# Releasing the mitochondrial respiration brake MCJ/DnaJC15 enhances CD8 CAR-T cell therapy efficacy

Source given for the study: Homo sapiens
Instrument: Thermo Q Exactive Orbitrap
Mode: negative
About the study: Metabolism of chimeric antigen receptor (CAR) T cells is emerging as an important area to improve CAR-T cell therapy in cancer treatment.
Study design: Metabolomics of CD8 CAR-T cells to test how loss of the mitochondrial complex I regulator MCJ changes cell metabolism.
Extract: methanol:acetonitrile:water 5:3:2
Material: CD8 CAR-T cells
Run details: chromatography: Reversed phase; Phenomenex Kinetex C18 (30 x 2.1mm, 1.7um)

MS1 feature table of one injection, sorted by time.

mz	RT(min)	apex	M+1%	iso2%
142.924	0.06	1.4e3	-	-
115.058	0.08	1.5e3	-	-
196.909	0.08	1.1e3	-	-
185.081	0.09	2.0e3	-	-
156.920	0.09	1.5e3	-	-
84.027	0.09	1.5e3	-	-
200.954	0.09	1.3e3	-	-
192.981	0.11	1.8e3	-	-
101.019	0.11	1.7e3	-	-
204.965	0.11	1.4e3	-	-
120.895	0.12	1.7e3	-	-
132.065	0.12	1.4e3	-	-
131.943	0.12	1.4e3	-	-
125.059	0.12	1.9e3	-	-
683.267	0.12	1.4e3	-	-
166.061	0.13	1.7e3	-	-
160.885	0.13	1.5e3	-	-
234.865	0.13	1.3e3	-	-
134.938	0.13	1.3e3	-	-
163.887	0.13	1.2e3	-	-
150.933	0.14	1.3e3	-	-
218.006	0.14	1.2e3	-	-
89.047	0.14	9.5e2	-	-
153.029	0.15	2.0e3	-	-
191.883	0.15	1.8e3	-	-
162.019	0.15	1.5e3	-	-
156.944	0.15	1.4e3	-	-
81.033	0.15	1.4e3	-	-
256.846	0.15	1.3e3	-	-
116.932	0.16	3.6e3	-	-
271.940	0.16	2.2e3	-	-
202.025	0.16	2.0e3	-	-
171.019	0.16	1.4e3	-	-
151.050	0.16	1.3e3	-	-
213.185	0.16	1.2e3	-	-
127.050	0.17	2.2e3	-	-
149.023	0.17	2.0e3	-	-
261.819	0.17	1.5e3	-	-
80.013	0.17	1.4e3	-	-
170.915	0.30	3.8e3	-	-
162.954	0.30	3.6e3	-	-
228.064	0.30	3.4e3	-	-
192.981	0.30	3.3e3	-	-
117.946	0.30	3.2e3	-	-
224.953	0.30	2.9e3	-	-
193.962	0.31	3.4e3	-	-
111.044	0.32	3.8e3	-	-
126.055	0.32	3.0e3	-	-
101.932	0.32	2.2e3	-	-
217.108	0.33	3.6e3	-	-
125.059	0.33	2.1e3	-	-
69.008	0.34	3.8e3	-	-
65.013	0.34	1.8e3	-	-
185.081	0.35	3.6e3	-	-
179.034	0.35	3.0e3	-	-
126.904	0.35	2.6e3	-	-
98.034	0.35	2.4e3	-	-
85.003	0.35	2.3e3	-	-
196.902	0.35	2.2e3	-	-
208.983	0.35	2.1e3	-	-
156.066	0.35	1.5e3	-	-
561.908	0.35	3.8e3	-	-
527.970	0.35	3.0e3	-	-
521.983	0.35	2.9e3	-	-
360.971	0.35	2.4e3	-	-
158.924	0.35	2.3e3	-	-
562.906	0.35	2.3e3	-	-
280.450	0.36	3.6e3	-	-
171.946	0.36	3.1e3	-	-
116.906	0.36	3.0e3	-	-
197.118	0.36	1.7e3	-	-
211.134	0.36	1.3e3	-	-
182.861	0.37	3.5e3	-	-
178.883	0.37	2.9e3	-	-
174.946	0.37	2.4e3	-	-
314.905	0.37	2.3e3	-	-
184.985	0.37	2.0e3	-	-
621.929	0.37	1.5e3	-	-
197.894	0.38	3.7e3	-	-
150.982	0.38	2.3e3	-	-
198.864	0.38	1.9e3	-	-
120.895	0.38	1.6e3	-	-
576.804	0.38	1.1e3	-	-
115.002	0.39	2.9e3	-	-
318.876	0.39	2.8e3	-	-
182.856	0.39	2.5e3	-	-
180.855	0.39	2.4e3	-	-
234.819	0.39	2.2e3	-	-
158.060	0.39	2.1e3	-	-
143.914	0.39	1.6e3	-	-
213.185	0.39	1.2e3	-	-
126.055	0.40	2.3e3	-	-
152.885	0.40	1.9e3	-	-
206.850	0.40	1.8e3	-	-
130.050	0.40	1.6e3	-	-
336.887	0.41	3.8e3	-	-
150.055	0.41	3.8e3	-	-
164.894	0.41	3.7e3	-	-
179.859	0.41	3.4e3	-	-
192.911	0.41	2.7e3	-	-
